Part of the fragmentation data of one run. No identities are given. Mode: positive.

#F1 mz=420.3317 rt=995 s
strong (>30%): 127.0790 171.1570 172.1451 173.1490
medium (5-30%): 109.1060 148.9300
weak (<5%): 57.0281

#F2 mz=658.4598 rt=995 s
strong (>30%): 102.0680 184.1460
medium (5-30%): 89.0150 128.0910 133.1021 177.1871 270.2641 475.2380 599.3910
weak (<5%): 459.1770

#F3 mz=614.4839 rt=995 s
strong (>30%): 89.0431 133.0390 177.0490 270.2430 271.2840 272.3030 490.3281
medium (5-30%): 146.9690 221.0950 229.1260 311.2101 415.1400 415.4871 558.3021 597.6011
weak (<5%): 175.0970 184.1500 309.2941 327.2050 596.3921

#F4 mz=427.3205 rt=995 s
strong (>30%): 139.0551 185.0941 203.1080
medium (5-30%): 57.0300 71.0510
weak (<5%): 81.0640 165.0331

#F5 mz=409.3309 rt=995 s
strong (>30%): 97.1230 228.9711 271.0830 353.2191 391.3740
medium (5-30%): 57.0000 66.9440 69.0060 71.0310 80.9980 83.0860 98.9190 111.0451 113.0290 121.0230 125.1270 133.1100 135.1190 137.0001 149.1531 163.2130 166.9410 293.2090 331.3240 335.3050 348.9980 349.4120 363.1450

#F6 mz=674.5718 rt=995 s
strong (>30%): 89.0220 133.0190 184.0630 270.2210 491.4480 615.4260
medium (5-30%): 86.1200 87.0401 90.0010 134.1180 134.9841 148.9980 177.0271 177.9850 271.3030 382.8480 460.3040 461.0440 461.3850 489.3911 490.3850 614.3931
weak (<5%): 147.0090 508.8680

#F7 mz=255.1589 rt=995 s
strong (>30%): 55.0031 56.9891 69.0291 83.0441 97.0810 171.0571 199.1861
medium (5-30%): 70.9751 81.0670 85.0550 95.0871 107.1130 111.0180 121.1090 123.1311 125.1470 135.1190 143.0591 145.1030 149.1651 156.9951 158.9330 173.1450 185.0650 195.0320 213.2410 227.1131 237.2830

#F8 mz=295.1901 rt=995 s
strong (>30%): 225.0260
medium (5-30%): 56.9551 73.0161 91.0660 226.9621
weak (<5%): 277.1671

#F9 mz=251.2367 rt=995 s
strong (>30%): 59.0650 95.0400 148.9760
medium (5-30%): 54.9300 56.9881 68.9751 81.0711 93.0461 97.1300 99.0831 105.0391 109.0660 120.0400 121.0731 125.0780 135.0771 153.0520 181.0630 195.0920 205.0460 209.0970 233.0510
weak (<5%): 76.9721 111.0820 139.0980 151.9541 176.9490

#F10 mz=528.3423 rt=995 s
strong (>30%): 104.0891 184.0441
medium (5-30%): 86.0891 469.3391 510.4110

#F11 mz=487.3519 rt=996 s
strong (>30%): 347.3330
medium (5-30%): 62.0001 119.0790 270.2970 316.3451 346.3070
weak (<5%): 74.0451

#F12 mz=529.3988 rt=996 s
strong (>30%): 104.1320 184.0190
medium (5-30%): 85.9980 469.2490 510.4710
weak (<5%): 102.0561

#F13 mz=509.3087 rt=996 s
strong (>30%): 104.0800 463.3221 466.2950
medium (5-30%): 105.0620 184.0090 351.2440 381.2630 403.2740 448.2880 449.3530 491.4320

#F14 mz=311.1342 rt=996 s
strong (>30%): 221.0800 224.9760 239.0040
medium (5-30%): 54.9630 56.9710 69.0291 71.0250 73.0141 81.0250 83.0891 85.1070 91.0740 95.0991 97.0851 109.1031 111.1000 121.0591 123.0680 135.0740 226.9780 255.0550 293.2170
weak (<5%): 107.0471 113.1330 149.0851 209.1790

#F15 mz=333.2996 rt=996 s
strong (>30%): 56.9450 58.9980 71.0711 85.0530 89.0400 95.0380 151.1340
medium (5-30%): 69.0461 80.9930 82.9890 97.1361 99.0120 109.0860 111.0330 119.1090 121.0450 123.0991 135.1541 136.9831 149.0630 161.1410 165.0710 179.0161 197.0311 233.2010 273.2321 297.2751 315.1150

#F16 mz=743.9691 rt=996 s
strong (>30%): 412.7271 427.7280 454.8461 469.8750 496.8500 511.8091 539.0780 620.9120
medium (5-30%): 107.0260 121.1201 194.1121 266.2240 356.6811 384.3541 384.7461 400.3121 400.7010 401.2530 425.7850 426.8140 469.4440 485.4090 512.3420 524.9060 525.9670 578.7530 620.0950 701.7280

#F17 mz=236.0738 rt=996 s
strong (>30%): 56.9831 95.0181 141.0580 180.1840 219.0291
medium (5-30%): 58.0321 77.0100 102.1160 104.1090 105.0480 123.0441 133.1310 135.0390 179.1591 218.1400
weak (<5%): 96.0480 109.0270

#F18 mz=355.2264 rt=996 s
strong (>30%): 73.0640 91.0411 285.0200
medium (5-30%): 57.0611 81.0671 95.0680 109.1080 245.2310 263.2501 269.0091 299.2370
weak (<5%): 121.1150 123.1030 337.3330

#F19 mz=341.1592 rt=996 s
strong (>30%): 73.0891 91.0090 99.0520
medium (5-30%): 54.8970 56.9781 67.0051 69.0350 71.0410 81.0551 83.1100 85.0350 95.0920 97.0431 109.0751 111.1100 121.1430 123.0711 125.0840 135.0940 137.0801 177.1380 284.2491 285.1920 299.2080 305.3021 323.2660 324.8391 325.1600

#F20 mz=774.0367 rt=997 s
strong (>30%): 95.0921 252.2930 253.1670 278.2260 296.1700 508.8400 512.7530 540.9520 603.9681
medium (5-30%): 71.0080 82.9610 140.1100 149.0671 154.1000 168.0240 183.9111 186.0130 239.0111 240.1430 298.9400 354.7460 424.6521 467.0591 481.6971 524.8270 576.8491 589.9230 714.0391

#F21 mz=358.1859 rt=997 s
strong (>30%): 99.0321
medium (5-30%): 54.9701 72.9931 91.0471 269.1090 287.9550
weak (<5%): 225.1250 286.9680

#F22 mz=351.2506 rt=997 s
strong (>30%): 99.0461 351.2510
medium (5-30%): 56.9431 68.9460 71.0081 81.0230 83.0780 89.0001 95.0210 101.0740 109.1450 133.0910 137.1020 151.1261 152.1160 193.0490 295.1590 333.2730
weak (<5%): 66.9180 96.9980 102.1400 149.0131 165.0731 171.1451 202.1910 239.0990 291.1660 305.2650

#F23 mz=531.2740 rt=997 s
strong (>30%): 104.1351 119.0940 184.0811
medium (5-30%): 105.1100 133.0421 185.0421 186.0480 470.3521 472.2770 513.4821

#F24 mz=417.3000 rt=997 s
strong (>30%): 68.9980 119.0881 120.0930 148.9550
medium (5-30%): 57.0111 71.0001 74.0371 83.1080 85.0690 95.0190 121.1131 123.0700 135.0940 167.0460 339.1920 347.0840 361.1940 399.1690
weak (<5%): 75.0200 81.0450 91.0940 111.1040 125.1671 381.3190

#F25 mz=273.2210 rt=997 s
strong (>30%): 96.0490 109.0530 121.0710 122.0240 135.0921 164.1250 165.9171 218.0110 256.2280
medium (5-30%): 56.9521 81.0020 83.0510 97.0740 110.1310 120.0740 123.0461 133.0640 136.0831 138.0560 148.1101 149.0541 150.1361 162.9270 165.0320 196.1091 204.1010 216.0601 246.1770

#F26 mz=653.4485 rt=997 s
strong (>30%): 184.1490 185.1070 185.9930
medium (5-30%): 187.0430

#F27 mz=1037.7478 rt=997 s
strong (>30%): 707.6700 721.5840
medium (5-30%): 353.1341

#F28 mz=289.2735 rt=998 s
strong (>30%): 57.0271 71.0650 95.0590 99.0011 121.0570 149.0050 191.0161 271.0570
medium (5-30%): 85.1020 89.0740 105.1110 107.0570 109.0130 115.0330 133.0670 135.1100 145.0400 147.0311 159.0170 161.1391 163.0540 173.0990 175.1480 187.0570 189.0960 201.0720 215.2341 243.1760

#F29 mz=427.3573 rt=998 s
strong (>30%): 203.1190
medium (5-30%): 57.0171 71.0790 121.1490 139.1030 165.1030 185.0871
weak (<5%): 81.0490 97.0831

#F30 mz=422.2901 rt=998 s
strong (>30%): 109.1100 127.1190 171.1171 172.1160 173.1181
medium (5-30%): 56.9520 71.0511 85.0800 88.1030 89.0680 113.1041 133.0730 143.0840 149.0200 199.1210 200.2300 201.2330
weak (<5%): 68.9780 81.0621 123.1171 142.0440 179.0170 184.1131

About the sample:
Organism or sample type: Homo sapiens
Mass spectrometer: Orbitrap Eclipse
Study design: Lipidomics of NIST SRM 1950 reference plasma was used to test a capillary LC/nanoelectrospray method on an Orbitrap Tribrid instrument. MS/MS acquisition in the Orbitrap analyzer was compared with acquisition in the quadrupole linear ion trap (QLT), each in triplicate.
This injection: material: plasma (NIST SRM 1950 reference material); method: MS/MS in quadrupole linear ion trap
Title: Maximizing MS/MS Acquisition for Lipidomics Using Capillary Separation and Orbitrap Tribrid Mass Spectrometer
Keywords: lipidomics, nanoLC, tribrid instrument
